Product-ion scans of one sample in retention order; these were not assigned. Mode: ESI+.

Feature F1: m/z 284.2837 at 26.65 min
157.1367 34
164.1248 33
185.2003 33
214.2297 35
227.2213 33
248.2775 294
249.2558 552
266.2539 498
267.2713 999

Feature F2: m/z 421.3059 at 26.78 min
109.1013 348
123.0131 259
123.1162 365
174.9982 326
274.9706 337
321.1412 561
376.2590 999
403.3554 682

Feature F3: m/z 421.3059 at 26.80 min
136.9763 41
155.0394 45
163.1026 43
227.1252 70
235.2435 38
237.1563 43
277.2501 47
279.3083 38
321.3765 60
361.2623 548
362.1990 75
363.3284 92
365.3987 55
376.3560 75
379.3971 63
385.4117 127
403.4401 999
404.4174 142

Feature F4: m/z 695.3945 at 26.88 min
116.9177 35
128.9525 36
263.8446 41
330.1654 37
340.1112 34
353.1867 151
390.2554 37
581.2778 370
637.3420 999
695.3961 108

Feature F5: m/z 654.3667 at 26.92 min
298.3558 37
421.8412 39
493.4940 31
552.5074 34
567.6491 32
569.1499 52
570.1332 37
572.0864 56
581.5481 35
594.2714 69
596.2419 77
608.7615 32
610.3690 33
618.7134 39
636.7159 371
637.5229 999
638.2075 39

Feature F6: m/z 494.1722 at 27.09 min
270.1357 52
295.2709 73
322.3633 49
339.3689 123
406.3658 88
409.9282 73
412.2986 68
421.6758 59
434.0813 109
434.8452 90
435.9920 237
437.2100 52
449.1470 63
459.5453 161
475.4597 635
476.4502 999
477.4331 126
482.7628 108

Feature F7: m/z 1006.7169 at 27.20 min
241.1351 271
277.1511 926
291.2203 683
295.1723 999
333.3550 455
351.2186 606
365.2804 344
489.3740 403
515.3688 449
529.4305 326
533.4943 290
535.3143 339
627.5507 407
641.4991 795
645.5731 754
659.4235 922
663.6069 289
989.6348 470

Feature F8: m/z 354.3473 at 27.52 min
102.9932 999
175.0219 384
242.1766 33
246.1987 31
249.2689 31
267.0543 78
270.0371 92
280.3448 39
285.2764 30
295.3661 58
299.2768 37
301.3718 48
319.2650 63
326.2159 48
336.3272 842
337.3199 484

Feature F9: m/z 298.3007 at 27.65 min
261.2788 52
263.2383 550
280.2430 113
281.2333 999

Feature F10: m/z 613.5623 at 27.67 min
357.1814 227
475.7209 180
502.4742 322
529.1180 162
531.3927 77
553.2108 76
554.6079 175
555.3824 141
568.2816 95
569.9125 97
577.3309 128
578.5958 159
595.4225 282
596.4852 999
597.6152 109
603.7317 127
605.1318 80
613.5539 864

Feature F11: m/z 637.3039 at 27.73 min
337.0244 66
353.1877 47
393.0869 188
469.1177 37
525.1795 273
581.2425 677
637.3049 999

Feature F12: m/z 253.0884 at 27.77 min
59.0519 330
97.1177 46
138.1455 101
151.0573 120
165.1531 67
168.9825 109
178.1530 75
179.1373 47
192.9691 465
194.9668 609
196.1481 147
197.1725 128
207.2352 118
209.1669 45
210.9892 711
217.2730 150
235.1612 999
236.1641 216

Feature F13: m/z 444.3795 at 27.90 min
160.0031 125
257.2748 65
325.3353 186
339.0977 69
341.1871 92
347.0839 91
359.0238 73
363.0387 100
370.3051 88
383.3528 71
384.1845 94
385.1663 85
386.3768 170
388.2723 185
398.4040 139
426.3739 999
427.3428 456
429.1306 161

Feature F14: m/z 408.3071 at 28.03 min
220.1624 273
221.2047 654
249.2355 266
250.1288 475
266.1751 383
289.3089 97
294.2562 106
310.2978 90
323.0563 135
346.3401 92
348.3731 358
349.4036 93
352.3597 143
362.4191 451
366.2780 140
372.4302 96
390.3896 999
391.3944 714

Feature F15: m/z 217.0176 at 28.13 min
111.0262 61
114.0435 38
115.0302 80
129.0342 85
149.0157 81
155.0021 691
157.0834 999
157.9524 144
161.1575 179
173.0427 418
175.1469 76
176.0157 177
189.1208 52
198.0561 40
199.1412 487

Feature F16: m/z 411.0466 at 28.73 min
216.9783 999
351.3429 42
355.2933 44
392.7983 151

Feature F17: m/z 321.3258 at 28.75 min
111.1456 62
122.9553 63
153.1669 64
163.0471 84
211.1962 77
223.1607 62
238.9137 229
245.1442 66
261.1640 102
263.2012 74
265.3164 98
275.3303 153
277.2072 63
279.0724 130
285.3009 63
293.3048 60
303.2649 999
304.2997 174

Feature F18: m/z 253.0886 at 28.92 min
59.0856 203
111.0146 48
134.9920 41
138.1290 53
151.0736 84
165.0637 56
168.8855 51
177.0449 43
178.1384 46
179.0639 37
192.9550 389
194.9892 460
196.1867 194
207.1544 40
211.0188 535
217.1413 155
235.0950 999
236.1977 149

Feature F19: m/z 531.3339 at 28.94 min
217.0635 89
277.0517 80
337.1803 93
361.3319 189
446.1729 257
449.2704 105
457.2880 134
470.2521 81
471.3825 271
473.2114 425
474.2726 84
495.3527 173
496.2693 133
504.7261 78
513.3566 999
514.3555 283
515.5624 84
522.4869 213

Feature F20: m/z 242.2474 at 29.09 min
99.8840 90
112.0850 122
123.0228 71
137.0417 104
140.1651 84
148.9497 109
161.1376 98
182.1582 515
183.0909 133
184.0712 164
196.0873 90
197.9597 104
198.9428 102
200.0089 118
206.1361 131
207.1296 118
224.1170 999
225.1555 492

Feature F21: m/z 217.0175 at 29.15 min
111.0492 90
114.9905 79
129.0143 101
131.0764 31
142.0801 41
155.0756 461
156.2049 40
157.0556 999
158.0576 46
173.0373 443
173.9574 66
175.0507 89
175.9447 307
199.0906 756

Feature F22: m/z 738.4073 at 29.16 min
191.1432 17
213.1251 114
530.2672 8
548.2732 204
720.4037 6
738.4081 999

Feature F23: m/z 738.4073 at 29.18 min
213.1045 43
530.4023 58
532.4285 52
548.3438 999
549.4316 293
720.6664 130
721.6365 32

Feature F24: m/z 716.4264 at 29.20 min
151.0023 74
179.1041 62
184.0471 82
191.1206 113
207.1425 564
410.3264 999
503.2155 90
508.3665 61
548.2321 484
604.4515 179
629.3076 68
631.0295 116
631.9595 61
632.5619 71
656.5909 80
660.3719 269
698.8013 173
699.6785 287

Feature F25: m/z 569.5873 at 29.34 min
128.9534 54
164.9208 36
284.2947 485
285.2981 999
286.3015 474

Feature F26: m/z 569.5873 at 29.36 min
284.2385 523
285.2679 999
286.2591 527

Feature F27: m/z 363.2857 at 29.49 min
99.1200 66
149.0643 161
177.1682 55
181.2129 76
203.0534 58
205.1191 87
235.2081 55
247.0544 311
265.2188 77
281.0836 88
303.2173 141
305.1865 125
306.3243 67
307.1735 297
317.3961 96
335.3409 90
345.2635 999
346.3717 149

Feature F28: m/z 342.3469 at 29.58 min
75.0466 104
93.0918 238
97.0456 420
111.0672 197
167.1373 183
181.1521 170
225.0887 96
240.2469 124
243.1010 309
255.0605 245
263.2759 153
283.1017 367
287.2848 198
300.2505 108
301.2871 235
307.2626 100
325.2891 999
326.3064 170

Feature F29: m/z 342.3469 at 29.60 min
108.8514 141
217.1197 155
234.7701 136
282.3163 609
300.3265 999
324.3252 966

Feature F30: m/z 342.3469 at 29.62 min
157.1604 43
178.0543 48
268.2309 139
279.1995 40
282.1805 158
283.1952 64
286.1640 67
298.2991 94
300.3495 270
306.3260 34
307.2297 55
324.2555 999
325.2756 250
326.1251 43
327.0994 33

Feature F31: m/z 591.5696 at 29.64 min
306.2608 493
307.2713 999
308.2240 619
450.2995 69
477.4370 67
505.9017 75
507.1321 172
509.2554 90
531.2998 99
532.1577 86
533.2396 162
547.8287 78
550.4603 77
565.1160 70
569.3268 123
573.6313 759
574.4650 482
575.6057 101

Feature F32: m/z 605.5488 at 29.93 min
151.0485 98
247.2937 135
265.2180 999
266.1984 87
267.3290 365
321.2393 166
323.3817 109
517.5070 81
520.1639 81
521.3063 169
531.6386 175
545.4775 204
546.6784 156
547.5489 147
561.9864 102
569.6945 134
587.5475 800
588.5656 293

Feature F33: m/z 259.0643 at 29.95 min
83.9587 197
87.9971 126
133.0505 205
147.1279 206
149.1450 213
151.0961 247
175.1300 653
177.1040 305
198.1886 230
199.0312 277
203.0094 491
217.0066 247
223.1882 240
227.2493 163
240.1482 128
241.2411 999
242.1060 978
243.2665 170

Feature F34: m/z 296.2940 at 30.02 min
83.0206 41
95.0980 34
97.1287 62
109.0446 44
111.0551 49
156.1553 34
163.1806 33
170.1409 50
198.1985 98
212.1458 52
226.2766 65
240.1654 48
254.2567 54
261.2602 357
278.2132 245
279.2596 999

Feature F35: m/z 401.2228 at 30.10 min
345.2160 999
346.2451 119
383.3322 229
384.2120 36
392.9919 36

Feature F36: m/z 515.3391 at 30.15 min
347.1408 50
385.1939 36
403.2036 197
441.2560 338
459.2663 999

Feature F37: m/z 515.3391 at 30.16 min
441.2977 243
455.3329 31
457.2025 58
459.4208 999
460.2276 31
497.5089 214
498.4622 68

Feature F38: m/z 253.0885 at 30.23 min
59.0526 237
123.1112 54
125.1630 63
137.0903 103
138.0853 77
151.0704 46
153.0265 45
169.0088 84
177.0485 42
178.1294 45
192.9382 383
195.0301 490
196.1906 268
207.2610 79
210.9161 608
217.2198 167
235.1129 999
236.2124 242

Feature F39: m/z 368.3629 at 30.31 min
105.9830 74
137.1360 56
256.2457 45
265.2967 42
278.2998 48
286.8969 80
294.2176 67
295.2048 57
296.3043 39
308.3121 58
309.1317 69
310.1540 40
324.3794 183
326.3610 44
333.3666 104
340.3801 999
350.3955 652
351.3130 194

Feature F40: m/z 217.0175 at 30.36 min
114.0603 72
115.0404 38
121.0677 35
143.0841 36
154.1624 52
154.9626 616
156.0437 104
157.1068 999
158.0217 76
158.9828 46
161.1357 67
173.0275 443
175.0668 80
175.9964 331
199.0241 572
200.0688 56

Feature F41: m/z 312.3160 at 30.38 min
150.0885 30
199.1548 37
213.1626 35
275.2886 54
276.2946 241
277.2852 494
294.3313 402
295.2989 999

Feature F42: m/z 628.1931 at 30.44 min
207.1531 66
223.0349 411
225.0869 59
342.4171 77
355.1599 220
371.1125 999
389.1429 71
445.2372 306
542.0547 59
543.0599 91
567.5599 57
568.6232 118
569.7849 73
586.2344 57
592.6044 90
593.2101 307
610.5149 137
611.5283 214

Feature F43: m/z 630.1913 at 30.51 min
223.0300 498
224.0537 263
225.0243 468
321.1366 181
357.0009 267
371.1822 953
372.1318 354
373.1412 999
447.1034 638
517.4807 193
545.1325 536
571.8039 342
587.9839 200
589.0987 222
595.1555 455
611.5786 407
612.7073 647
613.6418 273

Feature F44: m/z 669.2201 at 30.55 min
340.0424 184
367.4040 148
388.1937 131
475.8302 234
479.3854 126
541.7244 159
568.5654 174
571.5719 210
584.4898 403
609.2717 297
610.9211 164
625.1871 241
626.4593 153
650.0918 187
650.8086 228
651.6805 999
652.5229 563
660.6685 154

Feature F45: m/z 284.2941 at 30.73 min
60.0660 38
110.0745 53
125.0900 35
136.1601 43
138.1237 38
143.0149 32
164.1377 37
166.0792 43
170.1293 31
178.1862 45
185.2347 47
191.1670 35
200.2402 33
242.2626 43
247.3135 45
249.2832 434
266.2346 999
267.2669 755

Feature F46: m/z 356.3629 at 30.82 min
103.0751 88
109.1005 76
128.9537 232
144.8905 70
219.1519 76
266.9997 319
267.9988 576
268.9962 295
285.0097 587
286.0104 999
287.0073 463
295.2989 242
318.8090 78
327.7847 77
332.1241 83
338.3415 563

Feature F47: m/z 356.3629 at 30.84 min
267.0338 261
268.0247 310
269.0201 189
271.1115 53
282.3338 38
285.0530 62
286.0316 85
287.0301 56
296.3591 72
297.1352 43
310.3519 85
311.3329 42
312.3325 84
313.0622 50
315.1160 65
338.2844 999
339.3077 258
340.1578 51

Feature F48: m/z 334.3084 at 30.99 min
133.1791 56
135.0239 55
161.1478 57
176.0797 51
204.0781 129
208.0686 89
210.2346 89
215.1131 50
218.1073 89
222.1978 120
224.1723 78
247.2109 78
248.9826 70
250.2329 76
277.1541 69
299.3244 218
316.3309 670
317.2735 999

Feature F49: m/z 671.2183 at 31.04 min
343.1938 167
426.4059 143
521.3791 189
542.3850 195
551.5808 170
572.7175 162
573.5314 676
586.4304 401
598.9049 167
610.8309 183
611.8785 298
613.4985 276
627.4601 310
635.2885 252
645.0581 191
650.2083 181
653.1966 999
654.2234 293

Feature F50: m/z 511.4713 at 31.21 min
227.2049 126
293.2506 77
311.1844 318
325.2613 78
329.1149 106
366.2988 65
423.2699 84
426.0722 106
426.9754 191
449.3217 76
451.1567 468
453.1662 465
466.6908 238
493.3719 999
494.3875 336
495.1166 165
502.9623 933
503.9496 68

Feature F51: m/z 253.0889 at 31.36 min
59.0874 313
110.9948 67
138.1359 48
139.1462 61
168.9812 184
175.0176 81
176.8140 70
178.1841 68
179.1771 46
193.0532 395
194.1195 69
194.9334 531
196.1552 125
207.0735 72
210.9750 835
217.0909 226
235.2085 999
236.1673 222

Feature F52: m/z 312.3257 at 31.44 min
97.0971 21
102.0982 41
116.0274 36
130.0530 28
151.1628 14
172.1246 18
200.1587 19
227.0269 16
242.2839 14
252.1559 36
256.2199 26
266.1037 14
269.2357 23
276.1477 73
277.2472 199
294.2717 198
295.2396 339
312.3283 999

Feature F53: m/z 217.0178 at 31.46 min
109.1017 30
111.0882 87
114.0928 67
115.1279 112
127.0150 47
128.9223 54
147.0879 51
155.0379 367
157.0434 999
158.0895 97
161.1038 70
173.1009 561
174.9398 114
175.9298 270
189.1345 48
198.1364 71
199.1702 454
200.1814 62

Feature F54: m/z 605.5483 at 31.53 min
135.0605 121
265.3029 999
267.2829 283
321.1537 261
473.4219 78
474.4162 74
492.3039 83
519.6780 78
520.4952 120
531.7238 102
543.6155 101
545.5399 365
546.3187 80
547.4981 307
548.4912 73
561.8021 96
587.5231 804
588.4990 263

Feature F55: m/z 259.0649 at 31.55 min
114.0991 62
157.0467 199
162.1635 98
173.1853 81
175.0967 68
189.1699 155
196.2039 136
199.0013 557
201.2576 80
203.2617 65
217.1877 474
223.1498 152
224.2036 190
229.2416 64
231.1047 71
232.1765 56
241.2157 999
242.1079 135

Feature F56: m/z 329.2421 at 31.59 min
123.0460 85
136.9505 97
175.0108 117
183.0536 136
195.0818 79
197.0462 255
209.0702 89
250.9489 371
253.0455 584
255.1554 427
269.1065 139
273.1930 123
285.2276 93
293.2739 73
299.3522 206
300.2611 71
311.1789 999
312.3383 95

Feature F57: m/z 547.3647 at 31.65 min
262.9555 164
353.1196 114
429.4570 104
462.2097 74
471.3942 108
485.4890 163
487.4750 306
489.5315 280
503.8999 73
504.5182 87
505.5002 103
511.2372 200
512.3654 76
528.8529 370
529.5475 999
530.5145 559
536.4290 86
538.7385 129

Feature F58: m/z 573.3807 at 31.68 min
226.7974 100
267.2806 127
269.1725 124
311.2778 100
329.3012 116
379.3102 189
469.2915 96
471.6612 138
497.4599 121
513.3965 486
514.3357 153
515.4829 332
516.4908 104
537.7377 133
554.5827 305
555.5585 999
556.4626 454
564.3333 211

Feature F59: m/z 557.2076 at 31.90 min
183.1871 178
297.1350 32
340.0035 146
357.3095 195
452.5090 31
472.2494 196
483.3482 42
497.2862 60
498.7552 40
499.4987 70
501.2177 49
513.4420 43
515.5840 65
520.7032 51
525.4238 42
538.3983 135
539.5506 532
540.3214 999

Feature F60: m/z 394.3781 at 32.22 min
139.1762 129
294.2175 42
309.1718 61
318.2148 51
334.2905 115
335.2803 115
336.2993 140
337.2418 50
350.3882 51
351.3442 56
352.2508 59
353.2778 52
358.3479 78
359.3010 71
376.3324 999
377.2661 474
378.2462 50
394.3834 527

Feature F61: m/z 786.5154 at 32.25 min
183.9761 999
433.4069 433
480.2767 107
502.3309 167
503.3624 77
601.6155 280
688.7357 58
699.6534 63
701.0974 56
710.7015 72
726.6768 142
727.6697 121
728.6424 118
729.6210 187
742.6525 59
768.0302 102
768.7065 351
769.6384 184

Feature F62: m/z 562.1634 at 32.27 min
361.3072 82
362.3885 85
485.4579 106
499.8502 131
500.6583 103
502.5536 303
503.6503 172
504.4958 144
505.4222 130
517.5467 135
518.5634 112
525.8250 81
526.5632 99
543.6089 741
544.5761 999
545.4377 311
551.4728 98
553.6113 98

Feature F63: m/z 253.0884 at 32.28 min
104.9978 71
108.9266 298
116.9681 264
126.9376 90
132.9635 131
138.1277 161
150.9563 120
168.9844 999
173.0856 73
195.0364 356
195.1006 95
196.1700 751
211.0315 144
229.9240 373
235.1669 149
235.2209 89
236.2004 123
239.9186 182

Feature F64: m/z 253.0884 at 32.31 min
97.1004 43
111.0708 50
139.0963 42
151.0583 44
165.1483 57
169.0462 64
174.9684 65
177.1299 51
189.2097 48
193.0615 404
194.1355 61
195.0903 842
196.2162 121
207.0841 114
210.9146 672
217.1428 180
235.1487 999
236.1613 180

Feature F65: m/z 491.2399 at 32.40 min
100.1123 85
125.0001 44
164.9207 65
184.8891 828
184.9867 76
206.9774 75
210.1834 37
223.9790 127
224.9793 999
319.1611 31
330.7282 32
356.2041 33
487.2054 79
489.2238 208
491.2405 369

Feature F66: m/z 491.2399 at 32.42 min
206.8602 116
329.2420 106
375.2963 69
379.3415 69
392.2393 98
403.1640 125
415.2928 74
431.2726 309
433.0649 209
435.0568 100
441.7323 63
445.3975 65
447.3840 116
455.4623 112
473.2898 999
474.4011 179
482.5290 62
489.3113 146

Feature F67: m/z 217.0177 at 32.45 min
111.0718 154
115.0124 61
147.1232 59
155.0705 518
157.0713 999
158.0685 122
159.1467 49
161.1235 92
173.0741 579
174.0816 67
175.1196 151
176.0366 316
199.0652 806
200.1927 35

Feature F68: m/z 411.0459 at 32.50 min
216.9705 999
329.2869 566
338.3844 43
350.3596 37
351.2583 98
353.2610 40
368.8747 46
375.4063 36
392.3783 161
393.2840 273

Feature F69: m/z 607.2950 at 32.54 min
216.9705 116
413.3011 999
551.3967 34
589.4527 39

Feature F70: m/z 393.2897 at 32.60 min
71.0285 168
72.0240 91
113.0731 364
114.0597 259
148.9490 712
149.9830 738
150.9500 543
166.9994 178
167.9941 147
169.0191 95
261.2176 92
263.1559 110
279.1378 194
280.1514 586
281.1660 999
335.3974 237
375.3558 475
376.4066 126

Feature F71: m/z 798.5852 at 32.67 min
208.0822 134
222.0412 207
407.3371 178
591.6977 608
599.6741 450
613.7111 631
697.6183 192
711.6053 223
714.2749 207
735.0025 171
738.6166 135
739.6384 494
740.5558 413
755.4183 148
756.0533 149
767.8521 133
780.7707 999
781.7327 361

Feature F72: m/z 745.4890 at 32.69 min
184.0328 89
203.1447 65
219.1186 999
355.2925 88
413.3892 76
463.2448 38
604.6728 52
660.2646 35
661.2528 59
672.5344 68
689.3943 67
726.9789 36
727.8369 234
728.4876 265

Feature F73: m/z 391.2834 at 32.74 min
71.0388 95
113.0429 241
148.9181 999
166.9236 202
261.0891 100
279.0899 804

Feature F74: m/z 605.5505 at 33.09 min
247.2867 89
265.1857 243
266.2702 39
267.2582 55
321.2970 54
518.2769 30
521.0220 35
531.6466 47
543.7742 39
545.3481 51
546.2310 33
547.2073 64
548.0981 40
549.4244 40
569.4267 42
587.4712 212
588.5295 74
605.5559 999

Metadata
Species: Homo sapiens
Acquired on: LTQ Orbitrap Velos
Sample: time: 24 hours; material: Calu-3 2B4 cells; method: lipidomics, positive mode; treatment: MERS-CoV expressing RFP infection
Project: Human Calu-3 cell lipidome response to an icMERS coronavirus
